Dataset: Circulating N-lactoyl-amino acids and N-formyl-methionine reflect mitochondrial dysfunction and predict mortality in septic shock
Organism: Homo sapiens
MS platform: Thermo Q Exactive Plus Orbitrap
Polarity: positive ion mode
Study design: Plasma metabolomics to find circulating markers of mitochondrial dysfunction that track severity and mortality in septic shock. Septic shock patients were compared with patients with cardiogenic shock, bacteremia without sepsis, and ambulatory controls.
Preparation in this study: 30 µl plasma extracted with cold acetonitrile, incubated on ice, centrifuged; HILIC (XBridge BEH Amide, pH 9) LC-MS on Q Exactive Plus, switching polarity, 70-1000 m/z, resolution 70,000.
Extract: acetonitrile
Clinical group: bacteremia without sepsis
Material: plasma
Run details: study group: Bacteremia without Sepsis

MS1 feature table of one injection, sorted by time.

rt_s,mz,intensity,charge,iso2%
318,304.158,3.1e5,-,-
318,359.046,2.0e5,-,-
318,227.128,2.0e5,-,-
318,245.139,1.9e5,-,-
318,305.134,1.9e5,-,-
318,213.123,1.9e5,-,-
318,227.103,1.9e5,-,-
318,194.102,1.2e5,-,-
318,170.092,9.0e4,-,-
318,176.128,6.2e4,-,-
320,548.291,1.3e6,-,-
320,346.222,6.6e5,-,-
320,88.076,5.0e5,-,-
320,93.065,4.0e5,-,-
320,195.038,3.9e5,-,-
320,202.068,3.6e5,-,-
320,184.058,2.8e5,-,-
320,216.098,2.8e5,-,-
320,75.055,2.4e5,-,-
320,307.100,2.0e5,-,-
320,125.071,1.6e5,-,-
320,226.155,8.3e4,-,-
320,195.121,6.9e4,-,-
320,99.067,6.8e4,-,-
320,158.118,4.9e4,-,-
321,249.037,8.0e5,-,-
321,279.048,3.3e5,-,-
321,283.094,2.9e5,-,-
321,602.353,2.6e5,-,-
321,159.077,1.8e5,-,-
321,131.082,1.3e5,-,-
321,104.992,8.8e4,-,-
321,101.071,5.6e4,-,-
322,143.082,8.4e5,-,-
322,245.107,5.7e5,-,-
322,218.043,2.6e5,-,-
322,200.128,1.2e5,-,-
323,283.063,6.6e5,-,-
323,78.956,2.5e5,-,-
324,200.068,7.7e5,-,-
324,204.042,7.4e5,-,-
324,244.947,5.6e5,-,-
324,182.058,4.6e5,-,-
324,198.053,4.3e5,-,-
324,120.966,4.2e5,-,-
324,232.074,2.6e5,-,-
324,476.744,2.0e5,-,-
324,279.111,1.9e5,-,-
324,268.142,1.8e5,-,-
324,414.744,1.7e5,-,-
324,370.754,1.4e5,-,-
324,378.786,1.3e5,-,-
324,314.845,1.2e5,-,-
324,158.040,1.1e5,-,-
324,351.099,1.0e5,-,-
324,672.695,1.0e5,-,-
324,258.980,9.6e4,-,-
324,338.832,9.2e4,-,-
324,191.982,9.1e4,-,-
326,655.057,1.0e6,-,-
326,256.982,8.5e5,-,-
326,481.168,7.2e5,-,-
326,460.239,6.3e5,-,-
326,267.111,5.2e5,-,-
326,519.124,4.9e5,-,-
326,428.795,4.4e5,-,-
326,166.951,4.2e5,-,-
326,274.910,4.2e5,-,-
326,412.764,3.7e5,-,-
326,263.002,3.5e5,-,-
326,570.762,3.2e5,-,-
326,336.853,3.0e5,-,-
326,474.765,2.4e5,-,-
326,632.759,2.3e5,-,-
326,572.741,2.1e5,-,-
326,454.832,1.8e5,-,-
326,534.786,1.6e5,-,-
326,308.850,1.4e5,-,-
326,670.716,1.4e5,-,-
326,212.956,1.3e5,-,-
326,414.762,1.3e5,-,-
326,552.809,1.2e5,-,-
326,634.741,1.2e5,-,-
326,246.946,1.0e5,-,-
326,304.061,9.4e4,-,-
326,380.880,5.2e4,-,-
327,330.819,1.3e6,-,-
327,122.925,9.2e5,-,-
327,414.897,9.2e5,-,-
327,472.785,8.9e5,-,-
327,630.782,6.8e5,-,-
327,112.896,6.3e5,-,-
327,668.736,6.3e5,1,57
327,512.874,5.6e5,-,-
327,388.860,4.8e5,-,-
327,532.807,4.5e5,-,-
327,474.784,4.2e5,-,-
327,376.825,3.9e5,-,-
327,804.672,3.9e5,-,-
327,610.850,3.5e5,-,-
327,376.807,3.5e5,-,-
327,608.718,3.5e5,-,-
327,356.855,3.4e5,-,-
327,632.782,3.1e5,-,-
327,320.876,3.0e5,-,-
327,474.803,2.7e5,-,-
327,706.695,2.6e5,-,-
327,158.021,2.6e5,-,-
327,84.911,2.3e5,-,-
327,315.879,2.2e5,-,-
327,514.872,2.2e5,-,-
327,169.960,2.0e5,-,-
327,526.772,2.0e5,-,-
327,416.855,1.9e5,-,-
327,390.858,1.9e5,-,-
327,572.761,1.9e5,-,-
327,612.809,1.8e5,-,-
327,637.740,1.7e5,-,-
327,718.734,1.5e5,-,-
327,770.694,1.5e5,-,-
327,434.849,1.4e5,-,-
327,123.920,1.4e5,-,-
327,634.761,1.3e5,-,-
327,256.300,1.1e5,-,-
327,276.868,1.1e5,-,-
327,436.827,1.1e5,-,-
327,614.808,1.1e5,-,-
327,516.831,8.6e4,-,-
328,486.837,1.3e6,1,44
328,532.845,1.2e6,1,-
328,318.879,1.0e6,-,-
328,862.714,1.0e6,1,60
328,822.779,9.6e5,1,71
328,434.867,9.4e5,-,-
328,374.809,9.2e5,-,-
328,138.919,8.9e5,-,-
328,630.822,8.7e5,1,-
328,416.212,7.9e5,-,-
328,960.692,7.3e5,-,-
328,584.815,7.0e5,-,-
328,475.098,6.4e5,-,-
328,220.902,6.0e5,-,-
328,194.905,5.6e5,-,-
328,962.687,5.4e5,-,-
328,214.084,5.3e5,-,-
328,920.755,5.1e5,-,-
328,294.880,4.9e5,-,-
328,121.923,4.6e5,-,-
328,768.717,4.2e5,-,-
328,806.668,4.2e5,-,-
328,736.714,4.0e5,1,-
328,586.812,4.0e5,-,-
328,432.851,3.9e5,-,-
328,785.702,3.7e5,-,-
328,687.727,3.6e5,-,-
328,766.712,3.4e5,-,-
328,618.770,3.3e5,-,-
328,715.748,3.0e5,-,-
328,638.736,2.8e5,-,-
328,728.802,2.7e5,-,-
328,109.917,2.7e5,-,-
328,416.895,2.5e5,-,-
328,735.716,2.5e5,-,-
328,922.754,2.5e5,-,-
328,617.771,2.4e5,-,-
328,814.721,2.4e5,1,-
328,834.689,2.4e5,-,-
328,514.833,2.3e5,-,-
328,619.768,2.3e5,-,-
328,236.903,2.3e5,-,-
328,534.805,2.2e5,-,-
328,140.942,2.1e5,-,-
328,686.728,2.0e5,-,-
328,902.648,2.0e5,-,-
328,632.803,2.0e5,-,-
328,904.644,2.0e5,-,-
328,434.830,1.9e5,-,-
328,610.716,1.9e5,-,-
328,124.923,1.7e5,-,-
328,756.680,1.6e5,-,-
328,612.850,1.6e5,-,-
328,722.726,1.6e5,-,-
328,534.824,1.5e5,-,-
328,510.741,1.5e5,-,-
328,83.222,1.5e5,-,-
328,728.760,1.5e5,-,-
328,708.827,1.5e5,-,-
328,572.780,1.4e5,-,-
328,86.909,1.4e5,-,-
328,650.787,1.4e5,-,-
328,310.847,1.3e5,-,-
328,136.071,1.2e5,-,-
328,222.900,1.2e5,-,-
328,855.654,1.2e5,-,-
328,333.099,9.3e4,-,-
328,588.812,7.7e4,-,-
329,180.871,1.1e6,-,-
329,437.142,8.4e5,-,-
329,77.927,5.3e5,-,-
329,613.029,4.4e5,-,-
329,240.073,4.2e5,-,-
329,716.747,3.7e5,1,-
329,79.990,2.3e5,-,-
329,624.749,2.3e5,-,-
329,98.926,2.3e5,-,-
329,670.758,2.3e5,-,-
329,826.775,2.1e5,-,-
329,884.677,1.9e5,-,-
329,708.691,1.7e5,-,-
329,737.215,1.2e5,-,-
329,121.916,1.0e5,-,-
329,355.012,9.7e4,-,-
330,136.945,1.2e6,-,-
330,393.116,9.2e5,-,-
330,372.186,8.4e5,-,-
330,657.851,3.5e5,-,-
330,136.928,2.1e5,-,-
330,695.782,1.9e5,-,-
330,140.918,1.7e5,-,-
330,176.797,1.1e5,-,-
330,176.955,9.0e4,-,-
331,660.863,9.4e5,-,-
331,464.906,9.4e5,-,-
331,562.883,8.8e5,-,-
331,459.897,7.5e5,-,-
331,557.874,7.4e5,-,-
331,592.921,6.9e5,-,-
331,655.851,6.6e5,-,-
331,265.942,5.9e5,-,-
331,132.066,5.7e5,-,-
331,756.839,4.8e5,-,-
331,431.072,4.7e5,-,-
331,559.873,3.1e5,-,-
331,518.874,2.6e5,-,-
331,136.950,2.5e5,-,-
331,796.773,1.9e5,-,-
331,114.893,1.7e5,-,-
331,363.900,1.4e5,-,-
331,321.908,1.4e5,-,-
331,208.014,1.3e5,-,-
331,270.950,1.3e5,-,-
332,404.866,1.2e6,-,-
332,224.943,1.1e6,-,-
332,494.944,6.5e5,-,-
332,306.889,5.9e5,-,-
332,324.918,5.2e5,-,-
332,319.910,5.0e5,-,-
332,366.911,4.9e5,-,-
332,491.934,4.5e5,-,-
332,502.842,4.3e5,-,-
332,406.864,4.1e5,-,-
332,221.933,3.6e5,-,-
332,698.796,3.5e5,-,-
332,401.856,3.4e5,-,-
332,600.820,3.3e5,-,-
332,660.839,3.1e5,-,-
332,496.942,2.9e5,-,-
332,172.973,2.8e5,-,-
332,226.941,2.8e5,-,-
332,562.863,2.5e5,-,-
332,464.887,2.5e5,-,-
332,406.845,2.2e5,-,-
332,136.924,2.1e5,-,-
332,504.841,2.0e5,-,-
332,348.957,2.0e5,-,-
332,265.951,2.0e5,-,-
332,362.855,1.9e5,-,-
332,170.058,1.8e5,-,-
332,662.817,1.5e5,-,-
332,303.879,1.5e5,-,-
332,504.822,1.5e5,-,-
332,499.832,1.4e5,-,-
332,338.851,8.9e4,-,-
332,94.899,6.7e4,-,-
334,435.979,9.4e5,-,-
334,334.992,9.2e5,-,-
334,425.001,9.0e5,-,-
334,501.919,7.8e5,-,-
334,343.981,6.9e5,-,-
334,349.089,6.5e5,-,-
334,340.000,6.2e5,-,-
334,533.956,5.7e5,-,-
334,308.984,5.5e5,-,-
334,213.005,5.4e5,-,-
334,208.986,4.8e5,-,-
334,599.896,4.7e5,-,-
334,387.045,4.2e5,-,-
334,328.160,4.1e5,-,-
334,697.873,2.6e5,-,-
334,248.002,2.5e5,-,-
334,307.945,2.5e5,-,-
334,94.927,2.4e5,-,-
334,503.917,2.3e5,-,-
334,441.958,1.8e5,-,-
334,189.978,1.8e5,-,-
334,367.150,1.4e5,-,-
335,171.030,8.8e5,-,-
335,133.074,7.7e5,-,-
335,345.900,4.8e5,-,-
335,155.041,4.2e5,-,-
335,263.955,4.0e5,-,-
335,247.943,3.7e5,-,-
335,154.020,3.7e5,-,-
335,343.921,3.5e5,-,-
335,443.878,3.3e5,-,-
335,245.053,2.8e5,-,-
335,380.975,1.4e5,-,-
335,136.963,1.2e5,-,-
336,307.102,9.3e5,-,-
336,241.095,9.2e5,-,-
336,207.145,4.5e5,-,-
336,351.069,2.7e5,-,-
336,476.763,1.6e5,-,-
337,314.787,1.0e6,-,-
337,232.842,8.3e5,-,-
337,276.832,7.2e5,-,-
337,203.139,6.8e5,-,-
337,208.118,6.3e5,-,-
337,376.788,5.9e5,-,-
337,316.785,3.9e5,-,-
337,476.744,2.8e5,-,-
337,141.998,2.7e5,-,-
337,234.840,2.7e5,-,-
337,278.830,2.2e5,-,-
337,378.786,1.9e5,-,-
337,330.139,1.8e5,-,-
337,338.832,1.6e5,-,-
337,370.754,1.6e5,-,-
337,416.741,1.0e5,-,-
338,162.104,1.1e6,-,-
338,203.087,8.4e5,-,-
338,152.141,3.6e5,-,-
338,379.286,3.4e5,-,-
338,288.075,3.3e5,-,-
338,203.070,2.5e5,-,-
338,142.993,2.5e5,-,-
338,414.743,2.2e5,-,-
338,124.087,2.2e5,-,-
338,118.061,2.1e5,-,-
338,210.122,1.9e5,-,-
338,576.699,1.7e5,-,-
338,638.700,1.5e5,-,-
338,116.107,1.2e5,-,-
339,237.181,1.3e6,-,-
339,195.977,1.1e6,-,-
339,172.166,1.1e6,-,-
339,341.330,1.0e6,-,-
339,370.230,7.4e5,-,-
339,178.951,4.3e5,-,-
339,111.148,4.2e5,-,-
339,152.151,1.1e5,-,-
339,205.086,9.0e4,-,-
339,91.054,8.8e4,-,-
341,323.217,1.3e6,-,-
341,74.060,7.7e5,-,-
341,103.039,5.4e5,-,-
341,361.173,4.6e5,-,-
341,229.155,4.4e5,-,-
341,118.086,3.8e5,-,-
341,241.155,1.1e5,-,-
342,122.964,8.9e5,-,-
342,274.910,7.2e5,-,-
342,220.941,6.7e5,-,-
343,636.946,1.2e6,-,-
343,176.041,1.2e6,-,-
343,282.071,1.1e6,-,-
343,136.048,1.1e6,-,-
343,301.035,9.7e5,-,-
343,291.127,9.4e5,-,-
343,546.955,9.4e5,-,-
343,348.100,8.8e5,-,-
343,718.948,8.7e5,-,-
343,105.028,7.7e5,-,-
343,357.157,7.5e5,-,-
343,628.958,7.1e5,-,-
343,430.103,6.9e5,-,-
343,285.178,5.1e5,-,-
343,294.235,4.6e5,-,-
343,410.038,4.1e5,-,-
343,258.044,3.8e5,-,-
343,104.978,3.1e5,-,-
343,286.977,2.7e5,-,-
344,694.987,1.1e6,-,-
344,257.143,1.0e6,-,-
344,328.035,7.5e5,-,-
344,134.019,7.3e5,-,-
344,657.979,6.4e5,-,-
344,165.100,5.7e5,-,-
344,288.079,4.8e5,-,-
344,199.142,4.6e5,-,-
344,739.982,4.6e5,-,-
344,439.160,4.5e5,-,-
344,298.025,3.2e5,-,-
344,335.095,3.1e5,-,-
344,465.041,2.6e5,-,-
344,492.041,2.4e5,-,-
344,521.163,2.0e5,-,-
345,309.977,1.3e6,-,-
345,530.018,1.3e6,-,-
345,244.006,1.2e6,-,-
